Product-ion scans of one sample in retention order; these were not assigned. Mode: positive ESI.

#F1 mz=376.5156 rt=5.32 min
{"ions": [[86.097, 44.70], [95.085, 45.29], [110.072, 100.00], [176.117, 58.24], [187.073, 52.93], [231.127, 90.58], [235.134, 50.59], [257.116, 48.81], [335.223, 50.00], [357.204, 56.46]]}

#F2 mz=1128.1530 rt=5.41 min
{"ions": [[233.166, 26.20], [261.160, 95.70], [374.244, 60.25], [405.213, 24.55], [441.307, 34.69], [537.305, 18.33], [665.366, 21.41], [794.410, 52.39], [795.411, 18.88], [1128.151, 100.00]]}

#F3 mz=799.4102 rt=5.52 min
{"ions": [[509.145, 2.40], [799.409, 100.00]]}

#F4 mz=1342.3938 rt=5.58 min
{"ions": [[227.103, 41.33], [326.172, 33.84], [475.225, 100.00], [476.224, 22.38], [583.325, 54.93], [584.326, 20.67], [638.353, 17.41], [1032.609, 21.68], [1057.538, 41.33], [1058.537, 18.74]]}

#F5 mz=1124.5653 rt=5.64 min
{"ions": [[227.104, 40.11], [326.171, 29.66], [390.204, 30.00], [471.223, 31.20], [487.253, 21.78], [491.252, 100.00], [492.255, 32.71], [570.291, 31.57], [735.370, 85.50], [736.374, 44.85]]}

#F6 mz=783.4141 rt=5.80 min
{"ions": [[493.153, 1.51], [494.153, 0.61], [507.264, 1.58], [637.355, 2.17], [638.357, 1.07], [783.413, 100.00]]}

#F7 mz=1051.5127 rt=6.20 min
{"ions": [[217.135, 15.31], [227.104, 53.27], [326.171, 65.87], [414.206, 22.40], [471.226, 27.05], [491.250, 100.00], [492.253, 26.42], [570.291, 19.47], [735.370, 61.08], [736.378, 26.54]]}

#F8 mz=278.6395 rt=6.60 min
{"ions": [[104.108, 45.46], [112.993, 34.72], [118.921, 24.88], [125.001, 33.52], [131.001, 17.10], [136.931, 35.94], [162.948, 51.81], [180.958, 22.89], [184.074, 100.00], [192.956, 17.20]]}

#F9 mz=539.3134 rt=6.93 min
{"ions": [[86.097, 3.40], [104.107, 14.50], [146.982, 6.64], [184.074, 16.46], [337.276, 4.92], [483.247, 27.49], [484.253, 4.35], [537.302, 100.00], [539.309, 6.63]]}

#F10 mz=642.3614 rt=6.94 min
{"ions": [[188.093, 6.71], [220.038, 10.99], [268.060, 3.30], [339.290, 100.00], [340.294, 23.32], [341.295, 3.33]]}

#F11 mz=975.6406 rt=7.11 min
{"ions": [[104.108, 11.56], [184.074, 19.48], [478.331, 4.26], [496.340, 100.00], [497.343, 23.35], [498.347, 4.18], [502.292, 7.65]]}

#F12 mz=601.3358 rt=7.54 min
{"ions": [[98.986, 3.24], [155.012, 9.75], [184.074, 100.00], [185.077, 4.22], [341.305, 54.69], [342.312, 16.32]]}

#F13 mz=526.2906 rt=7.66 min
{"ions": [[86.097, 3.42], [104.108, 21.14], [125.001, 4.51], [184.073, 100.00], [185.078, 3.76], [341.305, 6.93], [465.238, 3.46], [506.362, 5.43], [524.371, 28.00]]}

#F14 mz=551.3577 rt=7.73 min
{"ions": [[135.004, 3.63], [184.073, 64.21], [185.078, 4.50], [465.259, 3.89], [551.354, 100.00]]}

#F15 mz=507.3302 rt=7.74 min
{"ions": [[80.950, 3.25], [184.072, 5.75], [367.320, 22.51], [368.322, 11.71], [507.330, 100.00]]}

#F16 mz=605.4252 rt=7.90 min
{"ions": [[86.098, 6.38], [184.074, 100.00], [185.077, 13.93], [605.423, 76.76]]}

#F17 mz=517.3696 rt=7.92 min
{"ions": [[184.074, 15.55], [517.372, 100.00]]}

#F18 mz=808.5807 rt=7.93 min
{"ions": [[86.097, 24.11], [146.981, 93.65], [184.075, 93.46], [227.201, 29.54], [603.539, 26.54], [625.518, 39.06], [626.513, 25.24], [749.519, 62.79], [750.512, 36.25], [808.588, 100.00]]}

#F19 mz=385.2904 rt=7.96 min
{"ions": [[324.327, 10.79], [338.348, 5.35], [385.293, 100.00]]}

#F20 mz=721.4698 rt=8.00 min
{"ions": [[184.073, 4.65], [308.300, 5.41], [313.281, 3.84], [721.471, 100.00]]}

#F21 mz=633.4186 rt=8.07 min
{"ions": [[184.073, 23.01], [308.291, 5.10], [633.416, 100.00]]}

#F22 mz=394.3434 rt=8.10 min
{"ions": [[83.085, 3.32], [95.086, 4.91], [114.066, 5.81], [291.282, 11.35], [336.302, 3.75], [337.307, 4.58], [360.301, 4.61], [362.316, 100.00], [363.320, 23.54], [394.343, 28.98]]}

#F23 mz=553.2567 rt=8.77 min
{"ions": [[135.001, 4.75], [550.629, 97.41], [551.634, 45.17], [553.256, 100.00]]}

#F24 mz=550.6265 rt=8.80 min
{"ions": [[550.629, 100.00]]}

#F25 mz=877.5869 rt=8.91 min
{"ions": [[146.980, 5.94], [184.075, 24.58], [275.972, 6.15], [504.345, 14.55], [603.535, 6.63], [749.515, 13.18], [808.582, 31.84], [809.592, 11.82], [810.614, 5.81], [877.584, 100.00]]}

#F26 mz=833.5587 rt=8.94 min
{"ions": [[86.098, 6.13], [146.982, 7.03], [184.074, 100.00], [225.074, 4.63], [575.502, 16.41], [577.522, 14.72], [813.563, 5.29], [830.581, 5.65], [831.557, 7.27], [833.557, 99.02]]}

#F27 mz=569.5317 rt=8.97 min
{"ions": [[113.078, 8.06], [184.076, 10.10], [284.297, 9.69], [311.294, 5.56], [312.326, 11.83], [317.251, 6.43], [551.521, 26.56], [552.530, 11.11], [566.619, 5.30], [569.531, 100.00]]}

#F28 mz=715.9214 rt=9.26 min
{"ions": [[126.055, 32.32], [138.055, 25.07], [144.065, 30.76], [186.076, 57.71], [204.087, 67.04], [264.269, 100.00], [265.274, 21.29], [282.280, 20.18], [308.295, 21.04], [520.508, 29.49]]}

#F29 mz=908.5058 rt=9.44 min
{"ions": [[104.107, 7.59], [146.982, 7.25], [184.072, 8.78], [283.021, 13.04], [303.987, 11.51], [305.980, 100.00], [306.983, 13.17], [782.577, 7.65], [783.572, 7.25], [908.515, 37.26]]}

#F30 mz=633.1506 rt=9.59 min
{"ions": [[223.064, 4.44], [225.047, 3.45], [267.001, 2.60], [287.012, 2.57], [355.070, 5.60], [356.069, 4.28], [357.070, 5.85], [358.070, 3.91], [431.087, 2.20], [633.150, 100.00]]}

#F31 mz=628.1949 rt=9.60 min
{"ions": [[223.063, 42.58], [225.043, 19.74], [267.001, 27.17], [281.054, 29.91], [299.063, 20.87], [341.018, 15.61], [355.073, 100.00], [356.070, 28.76], [357.070, 18.55], [371.099, 23.86]]}

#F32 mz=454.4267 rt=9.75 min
{"ions": [[121.102, 12.17], [138.127, 71.09], [166.122, 100.00], [167.126, 20.17], [184.134, 27.51], [268.298, 19.02], [270.316, 88.57], [271.318, 11.92], [408.423, 32.59], [436.414, 20.68]]}

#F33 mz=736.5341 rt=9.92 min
{"ions": [[184.074, 12.13], [185.076, 0.91], [264.268, 1.19], [282.283, 2.10], [304.264, 1.05], [554.518, 1.90], [555.521, 1.55], [572.525, 1.17], [734.568, 1.23], [736.533, 100.00]]}

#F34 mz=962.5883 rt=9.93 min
{"ions": [[206.103, 4.18], [681.339, 9.07], [683.355, 9.85], [687.628, 4.35], [736.533, 20.96], [737.545, 8.14], [962.585, 100.00]]}

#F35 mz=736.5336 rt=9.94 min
{"ions": [[184.073, 24.65], [185.075, 0.99], [282.284, 2.79], [300.292, 1.04], [339.281, 1.33], [553.502, 1.00], [554.514, 1.07], [597.488, 1.01], [734.413, 0.92], [736.532, 100.00]]}

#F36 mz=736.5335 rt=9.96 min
{"ions": [[184.073, 9.18], [304.270, 0.58], [433.234, 0.63], [482.309, 1.26], [734.571, 0.84], [736.534, 100.00]]}

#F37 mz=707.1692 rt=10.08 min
{"ions": [[184.073, 2.10], [223.065, 2.63], [281.050, 2.49], [299.061, 2.34], [355.070, 3.51], [356.070, 3.16], [357.067, 5.64], [358.065, 2.40], [371.101, 2.01], [707.169, 100.00]]}

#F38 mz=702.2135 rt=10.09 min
{"ions": [[184.075, 53.96], [223.065, 41.80], [266.999, 25.12], [281.052, 35.82], [285.012, 27.47], [299.063, 36.74], [341.019, 31.03], [355.073, 100.00], [356.071, 41.24], [359.030, 35.55]]}

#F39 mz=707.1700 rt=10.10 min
{"ions": [[184.074, 3.75], [239.245, 2.64], [355.063, 4.34], [356.073, 4.65], [357.070, 4.51], [705.510, 3.51], [707.168, 100.00]]}

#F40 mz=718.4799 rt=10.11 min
{"ions": [[184.074, 15.60], [272.260, 10.36], [282.280, 20.04], [308.294, 17.72], [337.274, 16.42], [536.504, 100.00], [537.507, 36.89], [538.513, 7.75], [554.519, 21.25], [621.486, 13.28]]}

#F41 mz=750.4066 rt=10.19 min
{"ions": [[184.073, 31.47], [313.274, 12.12], [335.260, 8.33], [575.499, 3.72], [709.380, 100.00], [710.382, 48.54], [711.381, 52.69], [712.381, 14.48]]}

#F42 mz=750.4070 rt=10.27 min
{"ions": [[184.073, 20.37], [709.379, 100.00], [710.382, 42.21], [711.379, 56.74], [712.382, 24.23], [713.379, 4.82]]}

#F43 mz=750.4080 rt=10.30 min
{"ions": [[184.074, 11.28], [185.077, 3.05], [709.380, 100.00], [710.384, 52.88], [711.379, 52.25], [712.385, 14.53], [713.388, 4.12]]}

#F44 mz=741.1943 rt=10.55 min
{"ions": [[149.045, 52.44], [184.073, 73.73], [221.085, 38.09], [281.051, 98.88], [299.062, 100.00], [341.017, 55.81], [355.069, 42.82], [359.029, 50.39], [415.035, 42.29], [597.489, 39.01]]}

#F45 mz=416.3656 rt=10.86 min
{"ions": [[135.080, 4.33], [150.068, 24.55], [151.075, 100.00], [152.080, 17.71], [163.076, 3.33], [164.083, 3.54], [177.090, 6.51], [191.107, 21.91], [192.110, 4.61], [416.365, 29.15]]}

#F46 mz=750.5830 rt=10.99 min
{"ions": [[184.074, 9.76], [290.282, 3.57], [361.275, 28.52], [362.278, 7.43], [388.260, 7.06], [607.499, 3.89], [709.379, 16.58], [710.389, 8.07], [711.387, 6.32], [750.585, 100.00]]}

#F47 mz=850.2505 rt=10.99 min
{"ions": [[223.064, 24.41], [281.051, 19.43], [299.063, 23.68], [341.016, 17.52], [355.070, 100.00], [356.070, 33.86], [357.067, 19.46], [359.029, 25.29], [371.102, 44.43], [429.089, 20.61]]}

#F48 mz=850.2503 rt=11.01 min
{"ions": [[223.064, 26.90], [281.053, 16.85], [299.065, 22.40], [341.018, 21.74], [355.071, 100.00], [356.073, 31.23], [357.069, 21.66], [359.029, 23.66], [371.102, 37.55], [429.087, 19.30]]}

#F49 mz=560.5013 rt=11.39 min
{"ions": [[264.268, 10.25], [282.280, 10.44], [310.314, 9.14], [557.480, 5.99], [560.499, 100.00]]}

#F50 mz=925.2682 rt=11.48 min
{"ions": [[223.064, 15.78], [281.052, 18.91], [299.063, 17.24], [341.016, 15.78], [355.069, 100.00], [356.070, 28.69], [357.070, 20.07], [359.030, 21.78], [371.101, 40.38], [429.090, 34.47]]}

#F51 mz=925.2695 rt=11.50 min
{"ions": [[281.050, 18.84], [285.012, 16.72], [299.063, 17.83], [341.018, 20.21], [355.071, 100.00], [356.071, 34.74], [357.067, 21.84], [359.029, 23.66], [371.102, 33.81], [429.090, 30.49]]}

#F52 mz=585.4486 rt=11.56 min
{"ions": [[218.111, 2.61], [265.106, 2.55], [529.379, 6.06], [558.011, 5.59], [583.267, 2.71], [583.407, 2.71], [585.449, 100.00]]}

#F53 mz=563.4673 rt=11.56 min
{"ions": [[137.057, 7.42], [153.058, 7.56], [209.119, 100.00], [210.126, 11.84], [237.113, 59.08], [262.252, 16.76], [282.279, 12.55], [310.307, 13.98], [560.517, 7.63], [561.396, 24.68]]}

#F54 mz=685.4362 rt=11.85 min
{"ions": [[685.436, 100.00]]}

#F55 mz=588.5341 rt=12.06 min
{"ions": [[585.442, 2.84], [588.533, 100.00]]}

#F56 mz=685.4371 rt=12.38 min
{"ions": [[683.359, 4.43], [685.435, 100.00]]}

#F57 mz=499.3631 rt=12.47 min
{"ions": [[117.961, 6.53], [123.042, 6.19], [197.077, 7.78], [203.103, 5.42], [209.081, 10.01], [295.152, 6.26], [365.150, 5.63], [497.249, 7.16], [499.363, 100.00]]}

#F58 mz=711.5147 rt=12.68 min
{"ions": [[90.977, 7.79], [211.095, 5.99], [552.336, 5.21], [643.529, 100.00], [644.531, 59.81], [645.532, 19.59]]}

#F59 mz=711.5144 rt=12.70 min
{"ions": [[90.978, 5.75], [223.101, 4.17], [551.331, 4.02], [643.527, 100.00], [644.528, 30.32], [645.533, 11.30], [709.173, 4.26]]}

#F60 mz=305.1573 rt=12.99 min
{"ions": [[167.995, 10.15], [303.145, 9.39], [305.157, 100.00]]}

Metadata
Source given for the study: food metagenome
Acquired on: maXis
Study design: Untargeted metabolomics of food samples from a human diet study, extracted with ethanol and analysed by LC-MS on a QTOF instrument.
Preparation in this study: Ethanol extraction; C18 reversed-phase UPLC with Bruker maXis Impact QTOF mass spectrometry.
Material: food
Extract: ethanol
Method: C18 RP-UPLC, Bruker maXis Impact QTOF
Title: ONR - Human Diet - QTOF
Repository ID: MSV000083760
